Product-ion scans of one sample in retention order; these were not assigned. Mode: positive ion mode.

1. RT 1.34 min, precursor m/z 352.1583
206.102;42, 189.068;103,
188.069;999, 170.060;55,
159.090;113, 146.060;205,
144.080;151, 132.081;87,
121.083;85, 120.079;881,
118.065;69, 103.049;87

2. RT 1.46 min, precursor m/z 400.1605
373.958;85, 352.208;90,
339.216;59, 333.947;48,
329.954;49, 285.948;40,
248.125;67, 247.930;53,
247.124;165, 222.111;117,
221.107;999, 185.949;42,
148.962;44, 133.970;185,
117.959;81, 115.958;211

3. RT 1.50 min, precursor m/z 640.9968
640.999;75, 637.982;49,
622.035;53, 619.960;40,
617.970;76, 604.023;49,
603.023;244, 602.022;999,
599.957;55, 582.010;90,
562.009;59, 540.018;66,
537.993;71, 521.999;44,
519.997;45, 517.997;170,
457.986;42, 455.982;91,
439.020;47, 396.692;46,
393.973;73, 371.976;46,
339.223;64, 331.946;43,
321.203;44, 307.952;60,
289.947;41, 100.969;48

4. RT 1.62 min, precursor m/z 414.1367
366.181;119, 269.075;95,
247.123;164, 222.109;265,
221.107;999, 172.098;80

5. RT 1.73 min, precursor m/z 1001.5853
1001.594;263, 997.983;41,
996.025;41, 622.023;40,
572.340;41, 444.250;44,
325.188;81, 300.143;53,
299.137;46, 292.129;45,
244.091;126, 227.062;53,
226.122;105, 223.106;59,
219.131;58, 209.054;50,
181.094;43, 181.056;47,
137.075;47, 136.074;999,
133.059;112, 129.100;66,
119.047;53, 91.057;60

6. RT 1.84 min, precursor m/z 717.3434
622.020;86, 580.256;70,
492.214;123, 464.211;83,
421.183;91, 372.165;154,
352.164;137, 351.176;131,
350.145;105, 337.138;94,
332.128;113, 322.150;76,
310.140;229, 287.150;73,
264.146;163, 263.141;826,
253.088;87, 236.063;101,
225.094;192, 213.083;119,
212.108;80, 209.139;79,
209.107;87, 195.077;86,
192.113;78, 186.124;431,
141.100;103, 110.070;999

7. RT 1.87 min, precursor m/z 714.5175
655.286;171, 622.029;101,
577.292;93, 492.225;113,
464.211;177, 443.210;105,
421.184;110, 395.158;86,
372.174;109, 351.177;82,
350.150;143, 334.145;94,
333.168;117, 324.137;80,
322.148;75, 310.143;129,
287.133;95, 264.145;224,
263.138;838, 225.093;160,
213.090;91, 209.140;86,
186.123;402, 180.073;76,
169.099;83, 131.081;118,
111.073;133, 110.071;999

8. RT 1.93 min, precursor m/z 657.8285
655.288;133, 629.341;118,
492.212;140, 466.231;128,
464.213;158, 421.180;239,
409.211;112, 400.197;152,
395.164;125, 382.197;96,
372.168;165, 367.166;123,
352.124;95, 350.144;172,
332.137;107, 312.147;102,
310.139;424, 264.139;196,
263.139;999, 252.133;108,
213.085;425, 197.167;102,
157.100;157, 155.081;369,
129.101;208, 127.084;198,
110.069;504, 86.095;125

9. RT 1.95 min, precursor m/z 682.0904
657.407;75, 655.303;118,
629.324;104, 563.284;105,
492.218;101, 465.221;130,
464.211;126, 421.176;201,
415.209;87, 381.214;143,
367.235;75, 352.122;77,
350.145;200, 349.187;101,
310.141;267, 281.088;87,
280.147;87, 264.137;119,
263.140;999, 254.148;285,
252.139;126, 226.159;125,
213.083;93, 195.076;78,
156.087;102, 155.081;621,
127.084;97, 110.070;319

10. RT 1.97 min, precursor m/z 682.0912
655.292;88, 622.033;105,
580.266;105, 558.229;145,
492.217;115, 466.236;79,
464.215;217, 421.178;102,
418.205;116, 382.189;84,
381.208;93, 367.162;94,
352.125;126, 350.146;97,
312.159;84, 311.144;106,
310.141;318, 273.138;90,
264.141;104, 263.139;999,
254.148;349, 252.136;114,
226.158;135, 209.105;86,
155.081;775, 136.077;109,
127.085;88, 110.070;489

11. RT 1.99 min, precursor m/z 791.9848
764.354;52, 729.949;66,
705.347;52, 655.282;106,
615.796;56, 580.259;58,
577.782;72, 577.280;97,
528.243;79, 527.742;107,
492.220;87, 464.214;113,
443.208;67, 421.708;67,
421.182;53, 415.209;56,
400.199;56, 382.183;77,
372.168;64, 350.151;84,
311.138;102, 310.143;130,
283.141;77, 264.143;203,
263.140;999, 213.088;48,
155.081;79, 110.070;408

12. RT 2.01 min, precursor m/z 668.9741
626.210;57, 623.044;115,
622.029;999, 602.036;185,
558.009;63, 540.008;103,
512.161;59, 446.106;59,
412.974;68, 358.069;84,
336.073;56, 327.056;69,
314.149;64, 312.153;73,
311.138;93, 310.148;73,
291.005;62, 283.130;63,
263.144;295, 235.117;92,
213.089;104, 212.106;85,
185.097;120, 183.077;140,
155.083;143, 127.085;92,
110.070;148, 100.056;56

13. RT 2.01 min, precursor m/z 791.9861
780.753;72, 780.420;88,
780.091;65, 771.091;72,
705.333;55, 655.293;76,
615.799;85, 577.783;120,
577.279;129, 528.245;80,
527.746;170, 492.228;88,
464.219;125, 443.205;80,
421.190;77, 415.211;57,
400.201;65, 382.180;68,
372.168;64, 350.147;71,
311.139;115, 310.142;167,
283.139;73, 264.143;138,
263.141;999, 213.089;93,
155.083;86, 110.071;469

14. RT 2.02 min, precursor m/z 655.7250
621.295;175, 492.221;300,
464.223;114, 443.208;140,
421.182;122, 418.225;123,
367.165;170, 352.128;121,
350.144;160, 314.151;111,
310.142;348, 280.141;110,
273.137;150, 264.151;127,
263.142;999, 246.094;282,
235.121;120, 227.116;116,
214.096;115, 213.087;356,
201.074;199, 185.093;219,
155.085;251, 129.104;116,
127.085;232, 115.088;179,
110.071;450, 104.054;162

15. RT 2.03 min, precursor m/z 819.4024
793.340;91, 792.391;73,
655.290;96, 577.814;78,
549.265;74, 493.220;68,
492.240;67, 465.208;66,
464.223;150, 443.193;92,
442.220;60, 422.188;78,
382.184;64, 381.212;124,
372.174;110, 350.143;82,
322.150;91, 310.143;168,
264.142;162, 263.139;999,
246.093;214, 235.123;68,
234.124;62, 213.086;59,
169.138;62, 156.081;61,
155.080;80, 110.070;400

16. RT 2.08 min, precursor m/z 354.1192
279.094;231, 254.081;175,
253.078;756, 247.123;90,
222.108;82, 221.106;411,
212.035;59, 211.040;150,
210.037;999, 209.028;51

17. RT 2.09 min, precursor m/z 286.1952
263.908;66, 227.128;317,
227.096;43, 144.101;489,
131.034;54, 129.075;86,
107.087;40, 86.027;47,
85.026;999

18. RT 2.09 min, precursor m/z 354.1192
280.099;49, 279.094;173,
254.081;126, 253.079;776,
247.122;84, 222.110;62,
221.107;459, 211.039;117,
210.036;999, 209.029;52

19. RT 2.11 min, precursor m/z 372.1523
372.157;130, 247.934;42,
177.083;65, 176.081;999,
149.052;55, 148.086;125,
148.049;528

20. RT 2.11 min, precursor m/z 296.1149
279.096;86, 254.078;42,
253.079;300, 247.126;70,
227.064;60, 221.108;202,
212.047;61, 211.039;160,
210.035;999, 209.030;42,
183.023;70

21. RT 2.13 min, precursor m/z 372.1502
177.084;94, 176.081;999,
148.086;104, 148.050;515,
133.073;41

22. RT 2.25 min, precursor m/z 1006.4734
809.882;116, 809.382;172,
808.881;187, 792.343;84,
732.343;164, 731.845;97,
634.300;78, 564.279;75,
563.285;139, 549.303;105,
464.211;273, 446.205;64,
418.218;68, 409.207;96,
400.195;152, 395.228;350,
382.185;89, 381.213;88,
368.230;81, 367.232;402,
367.166;67, 310.137;162,
264.144;166, 263.139;999,
155.080;190, 127.083;70,
110.070;195, 86.096;132

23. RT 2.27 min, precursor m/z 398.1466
279.097;214, 255.074;74,
254.083;169, 253.079;999,
247.124;48, 222.109;68,
221.106;312, 211.041;66,
210.036;195, 172.097;81,
115.959;98

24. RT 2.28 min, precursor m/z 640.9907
637.997;133, 637.959;71,
603.025;115, 602.026;999,
582.032;114, 519.990;60,
518.010;140, 499.997;93,
455.985;72, 393.970;68,
321.209;54

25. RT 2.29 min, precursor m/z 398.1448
280.098;49, 279.094;318,
255.076;41, 254.082;166,
253.079;999, 247.122;94,
222.109;47, 221.107;360,
210.036;189, 172.097;78

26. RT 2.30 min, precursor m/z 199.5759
198.041;87, 196.074;503,
194.943;68, 194.079;165,
194.059;83, 193.083;87,
187.016;272, 185.023;140,
184.027;286, 183.025;999,
180.081;95, 179.069;163,
178.066;278, 177.059;351,
166.066;71, 164.048;163,
159.024;230, 149.985;70,
140.055;320, 139.053;726,
114.107;116, 113.106;326,
84.081;98

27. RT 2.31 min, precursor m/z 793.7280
764.936;99, 764.434;103,
763.935;258, 729.934;103,
711.927;113, 602.017;85,
540.003;95, 514.178;342,
466.264;82, 443.138;174,
399.148;116, 381.173;85,
339.202;445, 328.113;170,
298.170;89, 284.124;499,
280.166;85, 231.060;130,
228.172;113, 214.086;145,
213.087;999, 211.142;340,
203.066;132, 197.129;154,
185.091;171, 185.055;103,
183.148;363, 169.134;98

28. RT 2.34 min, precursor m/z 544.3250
528.321;56, 527.330;126,
526.324;368, 480.322;72,
462.302;49, 423.150;44,
349.241;45, 348.222;44,
347.224;81, 335.240;72,
332.230;56, 331.224;271,
329.213;140, 311.195;90,
299.202;46, 295.202;92,
271.205;139, 269.191;58,
253.195;57, 229.154;48,
222.126;44, 187.115;52,
161.099;49, 159.027;94,
157.079;163, 156.077;999,
141.015;54, 110.070;253

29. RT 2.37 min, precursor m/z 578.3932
562.399;46, 561.392;158,
560.397;596, 436.279;45,
435.273;186, 339.227;43,
273.222;86, 256.214;323,
255.210;999, 255.162;40,
173.132;78, 162.130;63,
161.130;275, 159.113;62,
147.117;92, 145.100;84,
143.084;40, 135.114;68,
133.098;45, 126.125;106,
114.091;108

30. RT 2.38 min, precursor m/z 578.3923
562.398;143, 561.395;291,
560.388;573, 436.278;57,
435.273;182, 339.217;43,
337.200;64, 274.217;48,
273.221;127, 256.216;169,
255.211;999, 211.103;44,
199.147;52, 175.146;66,
175.124;58, 173.131;71,
162.134;70, 161.133;378,
159.121;101, 149.139;44,
147.114;167, 145.098;109,
126.127;71, 124.112;71,
114.094;94, 101.021;46,
98.024;43, 95.084;58

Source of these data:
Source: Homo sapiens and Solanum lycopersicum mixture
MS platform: maXis
Preparation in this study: Extraction in 70/30 MeOH/water, Oasis HLB SPE, resuspension with amitriptyline internal standard. UHPLC on Kinetex C18 or C18 polar columns, Maxis II qTOF, positive mode, triplicate injections.
Extract: 70/30 methanol/water, SPE Oasis HLB
Material: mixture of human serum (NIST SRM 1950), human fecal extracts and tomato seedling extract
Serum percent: 100
Dataset: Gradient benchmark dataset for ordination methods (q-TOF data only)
